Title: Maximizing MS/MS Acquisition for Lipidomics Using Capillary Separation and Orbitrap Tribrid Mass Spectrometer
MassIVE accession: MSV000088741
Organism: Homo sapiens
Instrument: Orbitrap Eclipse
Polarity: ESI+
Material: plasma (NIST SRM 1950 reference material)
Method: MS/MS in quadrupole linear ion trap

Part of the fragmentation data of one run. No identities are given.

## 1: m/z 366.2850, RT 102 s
366.2800   100%; 57.0250   56%; 101.1130   53%; 58.9700   29%; 348.2200   18%; 157.0630   15%; 71.0320   13%; 225.0171   13%; 179.0451   10%; 228.1690   10%; 115.0410   9%; 171.0181   8%; 255.1300   8%; 142.0180   8%; 257.0911   8%; 143.1881   8%; 161.2060   7%; 307.3531   7%; 349.2840   7%; 163.8990   6%; 294.1340   6%; 217.1871   5%.

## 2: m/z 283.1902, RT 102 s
142.0800   100%; 88.0741   40%; 54.9260   11%; 56.9590   2%; 211.0980   1%.

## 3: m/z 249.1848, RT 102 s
232.1740   100%; 80.9750   83%; 101.0190   78%; 162.0210   63%; 204.0580   61%; 105.0890   60%; 194.2250   42%; 56.9060   41%; 79.0750   39%; 58.9820   33%; 96.0541   28%; 118.9311   27%; 137.0571   23%; 143.0100   19%; 222.2550   19%; 71.0081   19%; 134.8581   17%; 160.9800   17%; 69.9671   17%; 164.0400   16%; 208.2200   16%; 115.0030   16%.

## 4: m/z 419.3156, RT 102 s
171.1760   100%; 172.1630   89%; 70.9800   35%; 149.0261   29%; 57.0410   24%; 151.1901   22%; 72.0001   20%; 85.0790   19%; 150.0780   18%; 385.0551   14%; 357.0611   14%; 324.7561   13%; 170.0201   12%; 386.3540   9%; 375.0610   8%; 111.0050   8%; 403.1270   8%; 238.2881   8%; 378.9180   8%; 262.8800   8%; 168.9920   7%; 180.9190   7%.

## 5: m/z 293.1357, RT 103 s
101.0160   100%; 149.0251   17%; 58.9350   9%; 275.2061   8%; 56.9431   8%; 111.1381   7%; 123.1460   7%; 95.0340   7%; 121.0101   6%; 107.0080   5%; 223.0941   5%; 151.1001   5%; 229.2081   5%; 70.9221   4%; 247.0541   4%; 108.9520   4%; 193.1201   4%; 159.0730   4%; 216.9460   4%; 68.9710   4%; 181.1331   4%; 90.8840   4%.

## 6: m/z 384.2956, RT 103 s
58.9460   100%; 56.9190   39%; 117.0380   30%; 175.1421   26%; 202.1040   20%; 262.8380   18%; 111.0460   17%; 284.8411   16%; 367.4450   15%; 242.9100   12%; 71.0671   10%; 338.1440   10%; 68.9341   10%; 124.0750   9%; 289.0910   9%; 252.8590   9%; 211.0991   9%; 250.2421   8%; 217.1070   8%; 108.1290   8%; 192.9780   8%; 82.9720   8%.

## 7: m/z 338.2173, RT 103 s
101.0030   100%; 111.0760   34%; 59.0070   34%; 87.0181   23%; 256.2210   18%; 236.0450   15%; 122.9481   13%; 143.0940   13%; 69.0460   12%; 251.0201   10%; 186.9711   10%; 159.1110   9%; 131.9150   9%; 88.0681   9%; 144.0090   9%; 215.1520   9%; 96.8570   9%; 177.2020   8%; 234.9791   8%; 250.0090   8%; 197.1700   8%; 141.9770   8%.

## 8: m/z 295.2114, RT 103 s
224.9821   100%; 90.9861   23%; 73.0340   22%; 227.0040   14%; 56.9961   7%; 221.1200   3%; 277.1550   2%; 58.9391   2%; 121.1300   1%; 249.1241   1%; 137.0580   1%; 175.0481   1%; 228.7930   1%; 95.1330   1%; 229.1281   1%; 193.1001   1%; 133.0860   1%; 69.0191   1%.

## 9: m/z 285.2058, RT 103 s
99.0120   100%; 144.0240   77%; 142.0250   75%; 159.9310   72%; 57.0111   52%; 268.9760   43%; 215.9811   42%; 143.0471   41%; 62.9520   41%; 161.0170   37%; 71.0950   35%; 89.0770   33%; 125.1280   32%; 54.9290   29%; 225.1380   26%; 121.0860   26%; 104.9121   25%; 123.0840   23%; 266.9120   22%; 271.0580   20%; 95.0300   19%; 84.9330   18%.

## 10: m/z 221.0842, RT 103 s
148.9530   100%; 72.9731   14%; 177.0170   8%; 121.0570   6%; 93.0710   6%; 75.0360   5%; 205.1180   4%; 94.9941   4%; 107.1420   4%; 111.0800   4%; 208.9080   4%; 89.0370   3%; 57.0150   3%; 163.0190   3%; 165.0301   3%; 109.1140   3%; 123.1380   3%; 104.9440   3%; 69.0661   3%; 80.9541   3%; 98.9800   2%; 138.9110   2%.

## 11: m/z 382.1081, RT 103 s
241.2210   100%; 240.9210   99%; 101.0221   69%; 86.9990   59%; 308.9991   51%; 363.8690   49%; 364.9670   47%; 364.2360   43%; 210.1561   40%; 58.9460   39%; 296.9980   37%; 197.0560   36%; 215.0751   30%; 163.8630   28%; 267.7910   27%; 203.0771   25%; 338.0471   24%; 126.0030   24%; 174.1720   23%; 359.9701   23%; 336.8120   22%; 111.0750   22%.

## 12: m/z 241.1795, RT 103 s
197.0530   100%; 56.9750   93%; 121.1230   71%; 157.0330   67%; 95.0321   58%; 109.1280   53%; 105.0980   51%; 68.9510   51%; 82.9721   46%; 54.9850   46%; 159.1191   45%; 222.9000   44%; 125.0740   39%; 71.0550   37%; 85.0870   34%; 80.9821   31%; 213.2340   29%; 212.8580   29%; 223.2381   28%; 185.1160   28%; 107.1370   28%; 110.8680   27%.

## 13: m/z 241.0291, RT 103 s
157.8960   100%; 216.0370   88%; 126.0110   73%; 86.0361   53%; 88.0981   50%; 114.0390   49%; 175.9820   43%; 159.9380   41%; 224.1340   40%; 198.0040   29%; 196.0941   28%; 199.9590   26%; 214.2571   21%; 156.8890   20%; 109.1230   19%; 56.9060   18%; 68.9810   16%; 70.0631   14%; 170.8890   13%; 165.9190   13%; 196.9120   13%; 54.9261   12%.

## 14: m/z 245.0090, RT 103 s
115.0701   100%; 69.0231   51%; 161.9340   27%; 96.9760   15%; 111.0600   13%; 109.0481   12%; 54.9510   11%; 217.9681   10%; 72.9451   10%; 172.0471   10%; 123.1310   8%; 99.1230   8%; 161.0720   7%; 189.9651   7%; 118.9111   7%; 81.0330   7%; 222.9481   7%; 141.0240   6%; 169.0370   6%; 112.0180   6%; 229.1311   5%; 209.2440   5%.

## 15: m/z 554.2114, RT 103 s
223.1340   100%; 299.0391   92%; 355.1360   90%; 241.0760   85%; 220.9230   82%; 227.0891   58%; 373.0061   53%; 225.0810   44%; 371.4410   44%; 169.1641   38%; 228.0971   36%; 167.1650   35%; 300.9760   33%; 240.0360   32%; 241.9690   29%; 297.0811   28%; 331.7430   25%; 239.1941   24%; 73.0301   23%; 303.2990   22%; 356.9710   21%; 450.1831   21%.

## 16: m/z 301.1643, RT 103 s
241.9850   100%; 210.8270   43%; 171.0451   42%; 56.9700   42%; 214.8980   42%; 282.9270   41%; 254.7701   40%; 112.9471   36%; 255.1111   36%; 283.2320   35%; 260.0511   34%; 173.1250   29%; 126.0750   27%; 98.9810   26%; 215.8630   26%; 95.0530   24%; 147.0100   21%; 216.1830   21%; 258.9940   20%; 251.1840   20%; 71.1020   18%; 105.1020   17%.

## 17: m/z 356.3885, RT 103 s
286.0450   100%; 73.0530   95%; 91.0481   81%; 249.2280   72%; 57.0550   45%; 284.8320   42%; 73.9940   31%; 92.0860   25%; 161.1230   24%; 177.1820   21%; 253.2200   20%; 85.0171   20%; 229.1840   16%; 114.0701   15%; 83.0900   15%; 69.0190   14%; 176.1450   14%; 108.0701   13%; 208.1140   12%; 268.7360   11%; 109.0921   11%; 99.9020   10%.

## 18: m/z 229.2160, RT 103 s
100.0240   100%; 108.0431   32%; 68.9700   23%; 114.0260   13%; 88.0810   10%; 54.9050   8%; 150.9731   6%; 95.0480   6%; 83.0260   5%; 97.1160   4%; 109.0691   4%; 73.0280   3%; 105.0251   3%; 122.9480   3%; 56.9520   3%; 201.0990   3%; 211.1210   3%; 159.1611   2%; 169.0100   2%; 142.1470   2%; 101.0350   2%; 140.9871   2%.

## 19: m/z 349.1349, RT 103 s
147.0211   100%; 229.1410   31%; 56.9530   24%; 228.8320   22%; 148.9791   17%; 271.0621   12%; 228.1740   7%; 212.8511   7%; 330.9770   6%; 167.0280   6%; 84.9900   5%; 172.9870   5%; 150.9030   5%; 117.0141   5%; 314.1941   5%; 121.0050   4%; 221.0761   4%; 234.9370   4%; 133.0560   4%; 307.0910   4%; 288.7680   4%; 246.8450   4%.

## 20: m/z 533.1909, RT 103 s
221.0900   100%; 239.9921   97%; 239.0390   96%; 225.0931   91%; 149.0040   82%; 226.0350   75%; 222.0591   66%; 298.8660   52%; 300.0210   51%; 150.0041   35%; 449.4800   35%; 296.1040   30%; 72.8800   22%; 166.9671   22%; 222.9921   21%; 227.9291   20%; 226.8580   18%; 381.2100   17%; 167.9151   17%; 449.0510   16%; 503.8560   15%; 438.0390   15%.

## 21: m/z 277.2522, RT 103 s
235.1850   100%; 157.0080   54%; 56.9640   29%; 221.0640   27%; 159.1280   25%; 133.0471   17%; 259.0981   16%; 171.0821   16%; 161.0550   12%; 183.0990   12%; 109.0550   10%; 121.0171   10%; 83.0151   10%; 179.1811   9%; 217.1840   8%; 95.0940   7%; 81.0161   7%; 175.1240   7%; 107.0561   7%; 177.0510   6%; 241.0071   6%; 131.0271   6%.

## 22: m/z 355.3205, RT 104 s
285.0010   100%; 73.0461   70%; 91.0281   61%; 268.9960   18%; 85.1060   4%; 57.0670   4%; 92.9850   3%; 95.0021   3%; 337.0150   3%; 149.1160   3%; 142.8391   3%; 70.9680   2%; 198.7960   2%; 230.9740   2%; 135.1271   2%; 67.0230   2%; 83.0540   2%; 302.8590   2%; 74.9180   2%; 68.8880   2%; 84.1100   2%; 99.0630   2%.

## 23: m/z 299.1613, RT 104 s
280.9860   100%; 282.9960   59%; 57.0540   54%; 83.0960   27%; 95.0280   27%; 54.9340   26%; 227.0890   26%; 70.9180   23%; 184.9690   22%; 123.0820   19%; 80.9560   19%; 97.0560   18%; 229.0300   15%; 111.1290   15%; 91.0160   13%; 135.0570   12%; 98.9460   12%; 84.9960   12%; 225.1040   11%; 109.0940   11%; 67.0310   11%; 142.1060   10%.

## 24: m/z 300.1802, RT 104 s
56.9930   100%; 282.1430   73%; 83.0680   72%; 123.1220   66%; 71.0391   65%; 85.9850   56%; 239.9821   54%; 284.0980   53%; 143.0290   48%; 159.1580   47%; 176.9251   40%; 69.0700   40%; 88.9610   38%; 171.2160   38%; 164.9161   35%; 163.9941   34%; 85.0810   33%; 210.9860   32%; 195.1931   31%; 265.0050   29%; 95.0380   27%; 97.0530   27%.

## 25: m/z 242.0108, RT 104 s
157.9480   100%; 242.0090   77%; 86.0471   75%; 159.8840   46%; 216.1300   44%; 125.9940   39%; 114.1180   39%; 176.1630   35%; 213.9230   32%; 224.1870   31%; 69.0150   30%; 200.0341   28%; 122.9261   28%; 179.1071   24%; 109.1400   23%; 142.0260   20%; 234.0760   18%; 57.0030   17%; 98.0520   17%; 83.9401   16%; 71.0260   16%; 179.9920   16%.

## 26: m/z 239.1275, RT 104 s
221.0630   100%; 91.0611   65%; 105.0340   44%; 88.9111   39%; 44.9490   38%; 73.0021   32%; 56.8970   25%; 109.0640   20%; 123.1490   17%; 132.9740   15%; 95.0001   15%; 163.0710   15%; 58.9391   15%; 97.1200   11%; 211.1760   11%; 71.0610   11%; 111.0660   11%; 192.9650   11%; 81.0131   10%; 149.0050   9%; 69.0110   8%; 82.9330   8%.

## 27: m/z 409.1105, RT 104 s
229.0220   100%; 271.0660   76%; 347.0991   9%; 345.1430   8%; 335.0561   8%; 390.8770   8%; 351.6960   8%; 190.9541   8%; 363.0880   7%; 307.1520   6%; 391.3560   6%; 243.0220   6%; 91.0140   6%; 306.7810   6%; 124.9340   5%; 266.0990   5%; 56.9371   5%; 365.2240   5%; 300.8980   5%; 313.2550   5%; 279.9810   5%; 167.0150   5%.

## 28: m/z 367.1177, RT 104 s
244.0240   100%; 59.0320   64%; 225.9801   46%; 85.0740   25%; 123.1270   25%; 56.9530   24%; 348.9510   22%; 254.8931   19%; 293.2391   13%; 233.1760   12%; 221.1551   11%; 265.3020   11%; 217.1291   11%; 98.9970   10%; 163.0551   9%; 113.8600   9%; 68.9061   9%; 110.9811   8%; 71.0520   8%; 306.9620   8%; 247.2650   8%; 230.8740   8%.

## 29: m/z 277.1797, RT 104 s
59.9561   100%; 236.1510   32%; 56.9140   23%; 259.8060   12%; 162.1051   11%; 214.2160   11%; 152.0651   11%; 157.9610   10%; 147.1271   9%; 219.0401   9%; 232.9951   8%; 159.9570   8%; 136.9701   6%; 115.0581   6%; 176.2070   6%; 106.9910   6%; 81.0670   6%; 158.8581   6%; 222.0760   5%; 138.0631   5%; 243.0430   5%; 198.1421   5%.

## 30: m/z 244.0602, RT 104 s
83.0831   100%; 54.9030   84%; 159.9560   28%; 73.0001   27%; 216.0551   12%; 112.0100   9%; 85.0270   8%; 226.1830   7%; 129.9080   5%; 180.1740   5%; 132.0530   5%; 56.9861   5%; 141.1111   5%; 113.0861   4%; 158.1020   4%; 123.0830   4%; 213.7810   3%; 161.9730   3%; 170.1490   3%; 181.0961   3%; 187.7760   3%; 154.9331   3%.

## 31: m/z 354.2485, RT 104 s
86.9610   100%; 58.9661   77%; 101.0090   33%; 84.9760   26%; 158.9950   24%; 171.8891   21%; 100.1150   18%; 72.9721   16%; 99.0190   16%; 146.9980   15%; 121.1050   14%; 210.0821   14%; 88.0961   13%; 56.9580   13%; 273.0180   12%; 300.9930   12%; 212.7910   12%; 276.0181   11%; 191.1730   11%; 336.0010   10%; 227.2080   10%; 225.0861   10%.

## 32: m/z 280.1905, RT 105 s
148.9671   100%; 150.0291   83%; 56.9820   16%; 207.1920   8%; 58.9591   5%; 100.8780   5%; 87.0290   5%; 58.0160   4%; 227.0350   3%; 262.0950   3%; 136.0700   3%; 120.0981   3%; 210.1261   3%; 178.9300   2%; 60.9191   2%; 147.1290   2%; 166.9101   2%; 80.9690   2%; 115.0730   2%; 142.1041   2%; 244.0120   2%; 111.0161   2%.

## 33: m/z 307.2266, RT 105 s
121.0370   100%; 212.9970   37%; 289.1360   16%; 56.9301   14%; 99.0450   13%; 58.9780   10%; 71.0080   10%; 271.3160   10%; 90.9810   9%; 81.0280   9%; 189.1410   9%; 127.0720   7%; 85.0911   6%; 133.1330   6%; 54.9180   6%; 94.9880   5%; 249.0730   5%; 113.0931   5%; 261.0980   5%; 110.9981   5%; 164.9440   5%; 187.0361   5%.

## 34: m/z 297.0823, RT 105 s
228.0690   100%; 227.0950   77%; 226.0700   60%; 90.9551   36%; 56.9910   35%; 54.9451   33%; 280.2121   27%; 86.8710   24%; 93.1230   24%; 99.1080   24%; 282.0070   22%; 81.0460   22%; 73.0880   21%; 175.0890   18%; 161.0910   16%; 97.0530   15%; 229.9430   15%; 238.0281   14%; 83.0550   13%; 210.9510   11%; 283.9070   11%; 262.8200   11%.

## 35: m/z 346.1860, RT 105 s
98.9850   100%; 108.0011   63%; 212.9640   25%; 212.1270   22%; 174.8240   20%; 328.1601   19%; 246.0211   17%; 64.9940   17%; 185.1520   16%; 236.9660   16%; 276.3401   16%; 145.0241   15%; 222.9150   15%; 199.1751   14%; 202.0171   14%; 292.7980   12%; 265.1270   12%; 163.0460   12%; 153.0360   12%; 59.9330   12%; 102.1280   11%; 193.8881   11%.

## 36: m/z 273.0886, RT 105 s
255.1120   100%; 132.9510   74%; 81.0540   72%; 97.0621   57%; 197.1650   57%; 218.8740   57%; 185.1160   55%; 213.1930   54%; 94.9490   52%; 231.2190   51%; 69.0190   48%; 99.0570   48%; 109.1110   48%; 145.0640   47%; 163.1551   45%; 214.9880   44%; 111.0430   42%; 149.1490   42%; 123.0500   39%; 119.0080   34%; 217.2320   34%; 136.9501   30%.

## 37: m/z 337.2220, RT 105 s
87.1001   100%; 308.9050   40%; 56.9140   31%; 319.1030   30%; 80.9660   23%; 149.0581   22%; 202.8030   21%; 269.0220   21%; 71.0801   20%; 281.0401   19%; 277.1251   19%; 219.1320   18%; 104.9910   18%; 83.0020   17%; 116.9750   16%; 207.2370   15%; 233.9561   15%; 278.7440   15%; 144.8120   14%; 141.8830   14%; 178.9591   14%; 101.0171   14%.

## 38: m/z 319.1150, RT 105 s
98.9611   100%; 225.0811   27%; 120.9430   27%; 300.9510   18%; 113.1140   17%; 148.9341   17%; 70.9881   15%; 56.9820   15%; 208.9650   14%; 74.8770   13%; 301.3220   13%; 105.1380   12%; 159.0000   11%; 123.1380   11%; 54.9540   11%; 273.0421   10%; 69.0000   10%; 200.7770   10%; 133.1281   9%; 244.7820   9%; 282.8520   9%; 252.8600   8%.

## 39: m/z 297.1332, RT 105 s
226.9960   100%; 225.0461   42%; 54.8941   25%; 56.9260   21%; 72.9890   20%; 283.0230   19%; 280.9691   17%; 80.9211   17%; 91.0380   15%; 225.9410   15%; 229.0900   14%; 97.0410   12%; 279.2350   11%; 83.0671   8%; 92.9741   8%; 111.0410   8%; 109.0950   7%; 75.1081   6%; 105.0831   6%; 221.1411   6%; 121.0920   5%; 70.9851   5%.

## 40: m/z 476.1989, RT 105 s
372.1740   100%; 298.0280   85%; 225.0530   80%; 223.0910   68%; 297.0290   62%; 296.0851   61%; 240.8550   60%; 241.1940   55%; 239.0500   54%; 222.0251   52%; 300.9611   51%; 241.8540   50%; 167.0201   48%; 240.1470   46%; 355.9711   41%; 225.9790   33%; 168.9871   32%; 370.9250   28%; 148.9800   27%; 299.1240   25%; 299.9080   25%; 461.2800   25%.

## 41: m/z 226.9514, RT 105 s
55.0111   100%; 83.0220   48%; 73.0331   20%; 209.1660   7%; 123.1330   4%; 56.9900   3%; 91.0270   2%; 95.0420   2%; 121.0970   2%; 107.0230   2%; 109.0320   2%; 149.0850   2%; 153.0290   2%; 85.0310   2%; 125.0220   1%; 111.0570   1%; 96.9741   1%; 81.0210   1%; 181.1190   1%; 134.9550   1%.

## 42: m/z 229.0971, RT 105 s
100.1021   100%; 229.1001   82%; 69.0490   37%; 108.0250   29%; 114.1340   22%; 115.1180   18%; 88.0941   18%; 54.9920   16%; 151.0900   9%; 83.0551   9%; 95.0470   8%; 97.0120   6%; 109.0470   6%; 201.0120   5%; 110.9761   5%; 73.0631   5%; 169.0321   4%; 142.0681   4%; 105.0330   4%; 211.1320   4%; 66.9611   4%; 71.0221   3%.

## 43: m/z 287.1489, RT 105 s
99.0490   100%; 111.1311   43%; 69.0320   34%; 161.9370   32%; 269.2500   24%; 54.9340   23%; 212.9761   20%; 124.9850   19%; 72.8961   13%; 62.9071   13%; 270.8610   13%; 175.0511   12%; 81.0461   12%; 187.1011   10%; 268.8210   10%; 56.9970   9%; 224.9220   9%; 223.0610   9%; 160.8990   9%; 116.9940   9%; 162.9730   9%; 214.9551   8%.

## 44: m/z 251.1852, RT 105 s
59.0080   100%; 235.1000   76%; 149.9520   56%; 148.9660   54%; 56.9980   38%; 196.0890   36%; 101.0280   34%; 98.9311   31%; 59.9310   26%; 234.1041   25%; 96.0730   24%; 192.0960   23%; 228.7860   19%; 210.1180   14%; 223.9150   13%; 153.1110   13%; 152.0430   13%; 191.0500   11%; 207.9510   11%; 135.1291   11%; 122.9100   10%; 139.9590   9%.

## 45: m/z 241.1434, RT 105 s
56.9720   100%; 69.0191   96%; 212.9930   92%; 95.0820   92%; 156.9501   83%; 196.8080   77%; 97.0210   61%; 223.0081   57%; 54.9830   55%; 70.9930   54%; 197.1771   54%; 82.9970   52%; 109.0710   51%; 158.9600   49%; 121.0960   42%; 91.0020   40%; 104.8950   38%; 81.0380   33%; 85.9670   33%; 93.1140   30%; 163.0441   29%; 171.1790   28%.

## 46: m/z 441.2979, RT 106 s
99.0080   100%; 352.0800   41%; 423.3360   3%; 315.1880   3%; 181.1520   2%; 388.3210   2%; 309.0481   2%; 217.1311   2%; 134.9480   2%; 371.0160   2%; 329.8450   1%; 70.9880   1%; 304.7531   1%; 395.9140   1%; 321.1521   1%; 266.9950   1%; 213.0160   1%; 254.8990   1%; 406.0020   1%; 424.0500   1%; 274.9220   1%.

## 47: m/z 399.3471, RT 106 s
56.9720   100%; 199.1890   75%; 200.0711   70%; 85.1120   63%; 111.0210   62%; 88.0680   52%; 101.0061   45%; 129.0391   41%; 70.9990   39%; 258.8501   38%; 102.1140   27%; 299.2641   26%; 214.2430   25%; 212.9950   25%; 255.1621   23%; 112.0550   18%; 300.2070   15%; 81.0841   14%; 55.9251   14%; 113.1270   13%; 299.9051   13%; 125.1521   12%.

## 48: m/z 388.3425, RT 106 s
129.0290   100%; 111.0691   55%; 146.9820   35%; 101.0110   24%; 71.0431   16%; 57.0310   13%; 354.9010   11%; 285.0791   9%; 225.8990   9%; 228.0741   8%; 370.1721   7%; 227.0410   7%; 239.9561   6%; 224.0540   6%; 167.0520   6%; 298.0831   5%; 241.1311   5%; 72.9290   5%; 316.0000   4%; 91.0350   4%; 371.1930   4%; 230.0930   4%.

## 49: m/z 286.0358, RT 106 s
162.9620   100%; 218.9960   96%; 145.0030   81%; 161.0621   74%; 56.9430   57%; 216.9960   54%; 201.0770   38%; 269.0600   34%; 244.9060   33%; 98.9960   32%; 251.2061   32%; 198.0131   27%; 84.9711   26%; 152.9541   26%; 209.1110   25%; 143.1310   24%; 225.7601   21%; 124.9790   21%; 111.0420   20%; 223.0331   19%; 69.0240   18%; 268.2350   17%.

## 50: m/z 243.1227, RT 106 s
54.8991   100%; 113.0850   68%; 158.9361   38%; 56.8911   31%; 95.0540   31%; 169.0661   30%; 109.1490   28%; 220.0631   25%; 187.0671   23%; 201.9800   22%; 97.0781   21%; 170.9580   21%; 183.1411   21%; 217.0631   20%; 225.1170   20%; 123.1531   20%; 83.0831   19%; 81.0451   19%; 69.0760   19%; 197.1060   19%; 84.9180   19%; 107.1040   18%.

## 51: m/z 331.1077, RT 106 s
98.9741   100%; 108.0510   33%; 54.9930   7%; 91.0310   6%; 73.0131   4%; 229.1400   4%; 148.9051   4%; 116.9491   4%; 147.0621   3%; 207.1320   3%; 149.9660   3%; 271.1580   3%; 312.9920   3%; 215.0820   3%; 163.1121   3%; 174.9571   3%; 182.9060   3%; 158.9821   3%; 91.9470   3%; 177.1150   3%; 129.0670   3%; 64.9410   2%.

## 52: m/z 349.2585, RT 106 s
147.0950   100%; 228.8980   14%; 149.0190   11%; 100.0760   11%; 313.0820   9%; 85.0220   9%; 106.9970   9%; 331.3590   9%; 260.9540   8%; 99.0610   7%; 69.0050   6%; 289.0831   6%; 187.1230   6%; 226.0430   6%; 257.1940   5%; 71.0360   5%; 219.2730   5%; 139.0891   5%; 214.1790   5%; 304.2791   4%; 116.9910   4%; 247.2540   4%.

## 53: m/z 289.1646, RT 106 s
99.0361   100%; 91.0980   24%; 147.0891   21%; 121.0900   19%; 94.9280   18%; 229.0631   17%; 271.0800   16%; 56.9780   16%; 69.1031   16%; 135.0340   15%; 149.0940   14%; 83.0101   14%; 55.0090   13%; 108.9680   13%; 71.0140   12%; 201.0921   11%; 243.0761   11%; 150.9910   11%; 213.2561   10%; 81.0450   10%; 175.0090   10%; 261.0061   9%.

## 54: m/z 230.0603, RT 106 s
101.0331   100%; 100.0750   98%; 109.0571   77%; 108.0400   56%; 89.0790   47%; 184.1020   40%; 212.0921   38%; 68.9490   30%; 152.9990   26%; 54.9480   24%; 71.0470   21%; 155.0160   19%; 177.0451   19%; 172.2101   19%; 113.0090   18%; 70.0361   17%; 202.1791   17%; 129.9720   15%; 194.9340   15%; 114.1170   15%; 148.0820   14%; 93.0730   14%.

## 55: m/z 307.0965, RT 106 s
58.9310   100%; 56.9090   94%; 248.9741   72%; 120.9660   65%; 129.0620   56%; 89.0370   53%; 157.0400   51%; 90.9510   49%; 72.9840   49%; 117.0481   42%; 174.0890   35%; 99.0890   31%; 121.9750   30%; 154.8791   26%; 113.0771   25%; 80.9261   24%; 223.0491   24%; 271.8150   20%; 92.9620   19%; 231.1051   19%; 134.0290   18%; 94.9280   16%.

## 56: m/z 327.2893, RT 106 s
98.9120   100%; 233.0430   27%; 153.1141   14%; 174.9590   13%; 251.0441   13%; 66.9850   9%; 95.0320   9%; 56.9850   8%; 228.1120   7%; 309.1821   6%; 170.8630   6%; 229.0850   6%; 85.0081   6%; 152.0090   6%; 58.9210   5%; 111.0671   5%; 214.9560   5%; 81.0580   5%; 71.0790   4%; 137.1461   4%; 113.0840   4%; 89.0781   4%.

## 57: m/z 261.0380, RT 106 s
56.9761   100%; 216.0370   84%; 148.9041   67%; 145.0640   60%; 159.8151   59%; 107.0390   50%; 242.9541   49%; 201.0821   42%; 95.0590   40%; 225.1890   40%; 160.9871   37%; 243.2800   37%; 147.0481   37%; 159.0680   34%; 215.1670   32%; 83.0100   31%; 162.9621   27%; 68.9130   26%; 174.9060   25%; 135.1671   24%; 54.9750   23%; 189.1761   23%.

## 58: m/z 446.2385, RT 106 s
99.0380   100%; 360.0430   68%; 73.0100   20%; 358.9230   19%; 91.0161   15%; 148.9330   15%; 204.1170   14%; 203.0611   11%; 167.0790   9%; 205.0581   8%; 225.1010   8%; 341.9580   8%; 73.9270   7%; 168.0820   7%; 150.0910   7%; 341.0131   5%; 269.0450   4%; 357.0731   4%; 318.8650   4%; 429.2010   4%; 226.2751   4%; 185.0760   4%.

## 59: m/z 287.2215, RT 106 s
99.0120   100%; 287.2240   59%; 111.1190   58%; 69.1010   45%; 269.1540   33%; 56.9541   18%; 95.0700   17%; 162.9910   16%; 109.0690   16%; 227.0991   16%; 149.0781   16%; 81.0040   16%; 217.7950   16%; 119.0100   16%; 125.1310   15%; 135.0251   15%; 161.0090   14%; 117.0780   14%; 62.8960   13%; 126.8950   13%; 71.0460   12%; 241.2141   11%.

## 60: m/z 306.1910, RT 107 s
99.0141   100%; 164.0211   13%; 88.0320   11%; 164.9131   9%; 54.9490   7%; 113.0431   5%; 147.0370   4%; 260.3180   3%; 154.8971   3%; 129.0820   3%; 204.0240   3%; 193.0760   3%; 269.9320   3%; 159.8890   3%; 134.9621   3%; 181.0410   3%; 94.9590   3%; 224.8340   3%; 112.1110   2%; 219.0360   2%; 119.0100   2%; 133.8630   2%.
